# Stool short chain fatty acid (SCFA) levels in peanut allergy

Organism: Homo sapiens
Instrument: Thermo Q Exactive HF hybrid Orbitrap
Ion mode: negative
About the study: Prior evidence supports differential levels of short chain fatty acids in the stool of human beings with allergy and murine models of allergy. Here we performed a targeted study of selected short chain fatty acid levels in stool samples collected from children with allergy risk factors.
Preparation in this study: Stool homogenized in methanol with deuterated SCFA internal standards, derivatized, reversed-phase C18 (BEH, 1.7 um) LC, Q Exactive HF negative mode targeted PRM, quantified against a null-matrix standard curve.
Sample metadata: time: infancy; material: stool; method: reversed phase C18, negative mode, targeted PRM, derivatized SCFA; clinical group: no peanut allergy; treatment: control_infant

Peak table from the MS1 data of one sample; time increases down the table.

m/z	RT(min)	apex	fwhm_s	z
241.069	6.27	1.3e4	40	-
366.178	6.27	8.7e3	2	-
234.157	6.27	6.8e3	9	-
272.880	6.27	6.5e3	3	-
373.905	6.27	7.0e3	14	-
261.134	6.28	1.2e4	31	-
159.981	6.28	8.5e3	52	-
336.167	6.28	1.4e4	2	-
182.899	6.28	1.3e4	65	-
180.928	6.28	1.1e4	10	-
313.880	6.28	8.7e3	9	-
231.123	6.29	1.0e4	26	-
314.873	6.29	7.0e3	3	-
314.091	6.30	2.7e4	3	-
291.109	6.30	2.2e4	4	-
316.088	6.30	9.1e3	2	-
294.128	6.31	1.3e4	3	-
200.997	6.31	7.7e3	2	-
259.013	6.31	7.1e3	7	-
390.874	6.31	7.1e3	5	-
320.117	6.31	1.8e4	4	-
241.108	6.31	8.4e3	17	-
344.109	6.31	7.1e3	2	-
174.915	6.31	7.0e3	4	-
160.914	6.32	1.4e4	3	-
350.923	6.32	8.3e3	30	-
322.115	6.32	7.0e3	2	-
201.112	6.32	6.8e3	4	-
187.941	6.32	6.7e3	15	-
373.169	6.32	6.6e3	3	-
356.940	6.32	6.4e3	7	-
180.930	6.32	8.8e3	4	-
430.170	6.33	7.3e3	2	-
285.098	6.33	6.6e3	4	-
452.871	6.33	6.7e3	6	-
267.923	6.33	6.5e3	10	-
282.073	6.34	1.5e4	3	-
242.874	6.34	7.9e3	7	-
366.874	6.34	7.1e3	16	-
279.109	6.35	2.7e4	3	-
342.105	6.35	1.1e4	3	-
268.920	6.35	7.2e3	9	-
282.949	6.35	6.8e3	5	-
321.942	6.35	7.1e3	3	-
388.874	6.36	6.7e3	5	-
369.905	6.36	8.6e3	20	-
209.012	6.37	7.8e3	24	-
234.157	6.37	6.6e3	24	-
186.113	6.37	6.5e3	3	-
299.850	6.37	6.4e3	3	-
174.913	6.38	1.7e4	10	-
168.948	6.38	7.6e3	7	-
312.935	6.38	8.4e3	17	-
426.848	6.38	7.3e3	17	-
312.139	6.38	6.9e3	3	-
278.078	6.38	6.4e3	2	-
187.060	6.38	9.2e3	63	-
240.924	6.38	8.5e3	38	-
282.949	6.38	6.6e3	2	-
294.073	6.38	6.5e3	4	-
400.909	6.39	9.8e3	9	-
398.886	6.39	6.4e3	3	-
266.078	6.39	7.7e3	3	-
220.036	6.39	7.0e3	2	-
222.919	6.39	6.8e3	24	-
226.900	6.40	8.2e3	5	-
159.893	6.40	7.0e3	17	-
172.829	6.40	6.6e3	6	-
470.886	6.40	6.4e3	5	-
224.067	6.41	7.1e3	4	-
156.065	6.41	6.7e3	2	-
268.094	6.41	2.7e4	3	-
167.836	6.41	1.1e4	60	-
154.013	6.41	7.3e3	9	-
199.002	6.41	7.0e3	9	-
197.807	6.41	7.0e3	16	-
390.892	6.41	6.4e3	3	-
331.081	6.42	8.6e3	2	-
235.990	6.42	8.5e3	30	-
188.887	6.42	7.0e3	1	-
331.089	6.43	1.1e4	3	-
163.039	6.43	8.0e3	2	-
315.877	6.43	6.9e3	8	-
219.949	6.43	6.8e3	5	-
236.936	6.43	6.7e3	4	-
159.964	6.43	6.5e3	6	-
239.053	6.44	2.0e4	59	-
180.930	6.44	1.0e4	5	-
168.948	6.44	7.7e3	3	-
259.816	6.44	6.7e3	4	-
269.085	6.44	8.4e3	29	-
295.881	6.44	7.6e3	15	-
292.057	6.45	1.2e4	3	-
168.835	6.45	8.2e3	26	-
369.861	6.45	8.0e3	25	-
245.893	6.45	7.2e3	8	-
259.013	6.45	7.1e3	25	-
231.863	6.45	6.9e3	6	-
192.970	6.45	6.7e3	4	-
307.062	6.45	8.0e3	17	-
325.129	6.45	7.9e3	5	-
291.874	6.45	7.1e3	5	-
163.940	6.45	8.1e3	15	-
326.879	6.45	7.8e3	6	-
201.112	6.45	6.7e3	8	-
174.914	6.46	1.5e4	4	-
299.095	6.46	8.6e3	29	-
241.108	6.46	7.8e3	21	-
233.917	6.46	7.2e3	2	-
313.880	6.46	7.1e3	7	-
360.857	6.46	1.1e4	66	-
181.931	6.48	8.2e3	30	-
356.940	6.48	6.4e3	6	-
151.039	6.48	7.4e3	8	-
250.915	6.48	7.0e3	3	-
332.050	6.49	1.0e4	3	-
362.951	6.49	8.4e3	3	-
185.915	6.49	6.9e3	5	-
360.953	6.49	1.1e4	3	-
220.072	6.49	7.4e3	3	-
371.153	6.49	7.1e3	20	-
154.013	6.50	7.5e3	11	-
168.947	6.50	7.4e3	4	-
368.919	6.50	7.3e3	9	-
387.876	6.50	6.5e3	14	-
259.816	6.50	6.4e3	2	-
400.909	6.51	8.2e3	20	-
215.067	6.51	8.0e3	20	-
322.893	6.51	6.4e3	9	-
226.900	6.51	6.4e3	4	-
352.873	6.52	7.0e3	3	-
157.086	6.52	6.8e3	2	-
323.900	6.52	6.9e3	20	-
186.113	6.52	6.6e3	3	-
174.914	6.52	1.5e4	5	-
238.870	6.52	7.1e3	18	-
252.098	6.53	6.7e3	3	-
271.118	6.53	1.3e4	27	-
180.929	6.53	1.0e4	5	-
193.050	6.53	9.4e3	37	-
159.101	6.53	7.5e3	15	-
219.949	6.53	7.2e3	4	-
151.039	6.54	6.6e3	5	-
206.056	6.54	1.3e4	2	-
343.893	6.54	8.0e3	46	-
384.875	6.54	7.4e3	6	-
259.118	6.54	6.9e3	3	-
324.942	6.54	6.7e3	2	-
282.949	6.54	6.5e3	10	-
156.065	6.54	6.4e3	7	-
440.189	6.55	8.3e3	2	-
197.922	6.55	7.7e3	14	-
168.948	6.55	6.7e3	2	-
430.928	6.55	6.6e3	18	-
358.861	6.56	1.4e4	67	-
364.199	6.56	1.1e4	2	-
180.930	6.56	9.7e3	2	-
345.864	6.57	6.6e3	5	-
317.922	6.57	6.4e3	4	-
168.947	6.57	6.5e3	2	-
219.949	6.57	6.4e3	6	-
163.039	6.58	6.7e3	5	-
337.889	6.59	8.2e3	22	-
183.914	6.59	7.1e3	6	-
180.929	6.59	1.2e4	7	-
384.893	6.59	8.0e3	11	-
433.836	6.59	7.3e3	5	-
417.925	6.59	6.7e3	6	-
320.890	6.60	1.1e4	63	-
173.044	6.60	6.9e3	4	-
239.086	6.60	1.0e4	3	-
166.013	6.60	6.8e3	9	-
157.086	6.60	6.5e3	3	-
337.115	6.61	1.5e4	3	-
198.922	6.61	7.7e3	8	-
301.079	6.61	1.6e4	3	-
330.899	6.61	1.5e4	47	-
259.909	6.61	7.4e3	12	-
325.129	6.61	6.6e3	12	-
187.941	6.62	6.7e3	10	-
373.132	6.62	6.6e3	9	-
314.099	6.63	2.3e4	3	-
362.099	6.63	9.6e3	3	-
331.089	6.63	2.0e4	3	-
316.093	6.63	9.6e3	3	-
155.143	6.63	9.6e3	36	-
249.031	6.63	8.3e3	4	-
152.882	6.63	6.4e3	4	-
220.072	6.64	2.0e4	3	-
437.848	6.64	8.7e3	60	-
382.086	6.64	7.4e3	2	-
304.070	6.64	1.7e4	3	-
299.114	6.64	1.5e4	5	-
251.901	6.64	6.7e3	8	-
199.097	6.65	2.3e4	55	-
211.046	6.65	1.3e4	3	-
309.963	6.65	1.6e4	2	-
266.994	6.65	8.5e3	35	-
255.010	6.65	8.0e3	2	-
201.112	6.65	7.7e3	18	-
